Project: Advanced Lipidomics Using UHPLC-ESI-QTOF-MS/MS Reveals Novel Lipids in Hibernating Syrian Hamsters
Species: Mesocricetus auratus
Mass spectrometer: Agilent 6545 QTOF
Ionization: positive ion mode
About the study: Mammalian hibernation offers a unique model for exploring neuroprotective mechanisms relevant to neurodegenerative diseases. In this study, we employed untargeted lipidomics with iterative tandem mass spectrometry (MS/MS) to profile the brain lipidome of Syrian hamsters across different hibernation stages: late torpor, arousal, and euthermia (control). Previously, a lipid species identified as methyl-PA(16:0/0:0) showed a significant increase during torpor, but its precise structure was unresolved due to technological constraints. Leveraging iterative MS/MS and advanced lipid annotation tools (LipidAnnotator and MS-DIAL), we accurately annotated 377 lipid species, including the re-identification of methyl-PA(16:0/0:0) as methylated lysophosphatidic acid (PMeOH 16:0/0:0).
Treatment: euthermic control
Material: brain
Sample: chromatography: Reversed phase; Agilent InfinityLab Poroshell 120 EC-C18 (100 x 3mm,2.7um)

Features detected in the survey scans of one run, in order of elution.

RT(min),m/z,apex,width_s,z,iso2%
10.66,402.233,5.6e2,16,-,-
10.67,726.542,8.6e2,12,1,-
10.67,130.086,7.1e2,64,-,-
10.69,148.954,9.1e2,41,-,-
10.69,766.571,8.3e2,20,-,-
10.69,268.998,8.0e2,65,-,-
10.71,223.116,3.1e3,105,-,-
10.72,287.208,8.3e2,111,-,-
10.74,636.603,1.8e3,13,1,-
10.74,421.359,6.5e2,22,-,-
10.74,202.962,6.0e2,38,-,-
10.76,221.117,8.2e2,9,-,-
10.76,400.292,7.3e2,98,-,-
10.77,796.582,3.0e3,16,-,-
10.77,878.583,5.7e2,16,-,-
10.79,543.343,2.4e3,10,1,-
10.79,633.582,6.1e2,13,-,-
10.81,178.125,1.2e3,39,-,-
10.81,984.470,1.1e3,12,1,-
10.81,783.571,5.3e2,18,-,-
10.82,878.525,1.6e3,13,1,-
10.82,797.585,1.4e3,18,-,-
10.82,742.571,7.9e2,22,1,-
10.82,208.133,6.8e2,62,-,-
10.82,838.512,6.7e2,25,-,-
10.82,382.281,5.8e2,31,-,-
10.84,832.653,2.6e3,27,1,24
10.84,286.232,7.3e2,97,-,-
10.84,577.518,5.9e2,14,-,-
10.86,595.530,6.8e2,15,-,-
10.87,676.527,1.9e3,14,1,-
10.87,621.520,5.6e2,44,-,-
10.91,279.093,1.0e3,35,-,-
10.91,129.109,6.4e2,57,-,-
10.91,241.040,6.4e2,49,-,-
10.91,339.289,6.0e2,17,-,-
10.92,102.092,1.0e3,117,-,-
10.94,1008.470,1.9e3,10,1,-
10.94,928.519,8.7e2,10,1,-
10.94,860.520,6.2e2,7,-,-
10.94,918.513,6.2e2,12,1,-
10.94,455.349,5.8e2,43,-,-
10.94,334.223,5.6e2,77,-,-
10.94,694.656,5.4e2,17,-,-
10.96,902.525,2.8e3,11,1,-
10.96,905.503,8.0e2,12,-,-
10.96,1090.472,6.3e2,9,-,-
10.96,878.482,5.9e2,9,-,-
10.96,566.427,5.8e2,22,-,-
10.97,862.514,1.4e3,12,1,-
10.97,797.663,7.7e2,12,-,-
10.99,815.635,4.8e3,15,1,18
10.99,814.677,1.2e3,8,-,-
10.99,814.518,6.3e2,9,-,-
10.99,149.100,5.5e2,40,-,-
11.01,858.598,9.4e2,14,-,-
11.01,796.664,8.9e2,11,-,-
11.01,459.324,5.7e2,11,-,-
11.02,251.185,6.5e2,46,-,-
11.04,132.138,5.3e2,10,-,-
11.06,894.668,3.9e3,11,1,-
11.06,413.266,6.9e2,55,-,-
11.06,859.601,5.9e2,10,-,-
11.06,808.578,5.8e2,7,-,-
11.07,870.669,3.3e3,11,1,21
11.07,679.470,1.5e3,13,1,-
11.07,608.608,1.1e3,20,1,-
11.07,1002.537,6.9e2,11,-,-
11.07,559.377,6.9e2,12,-,-
11.07,880.498,6.7e2,11,-,-
11.07,773.617,5.8e2,5,-,-
11.07,135.045,5.4e2,8,-,-
11.09,810.609,2.1e3,24,-,-
11.09,864.527,1.6e3,13,-,-
11.09,930.534,1.1e3,11,1,-
11.09,907.516,7.7e2,14,-,-
11.09,863.532,5.5e2,7,-,-
11.11,828.659,4.9e3,9,1,-
11.11,1010.484,1.8e3,13,1,21
11.11,858.669,1.6e3,10,1,-
11.11,786.681,1.5e3,8,1,-
11.11,853.663,9.0e2,5,-,-
11.11,829.514,8.1e2,12,-,-
11.11,1556.136,7.1e2,8,1,-
11.11,1092.486,6.4e2,13,-,-
11.11,529.422,6.2e2,25,-,-
11.11,563.465,5.4e2,9,-,-
11.12,904.540,3.4e3,11,1,22
11.12,850.590,1.4e3,13,1,-
11.12,792.585,1.3e3,7,1,-
11.12,852.657,1.0e3,7,-,-
11.12,885.671,9.0e2,8,1,-
11.12,103.955,6.7e2,61,-,-
11.12,273.184,6.2e2,12,-,-
11.12,844.501,5.8e2,6,-,-
11.14,834.678,3.6e3,8,1,-
11.14,892.654,2.0e3,10,1,-
11.14,936.617,2.0e3,9,1,-
11.14,732.553,1.8e3,15,1,-
11.14,934.453,1.2e3,8,-,-
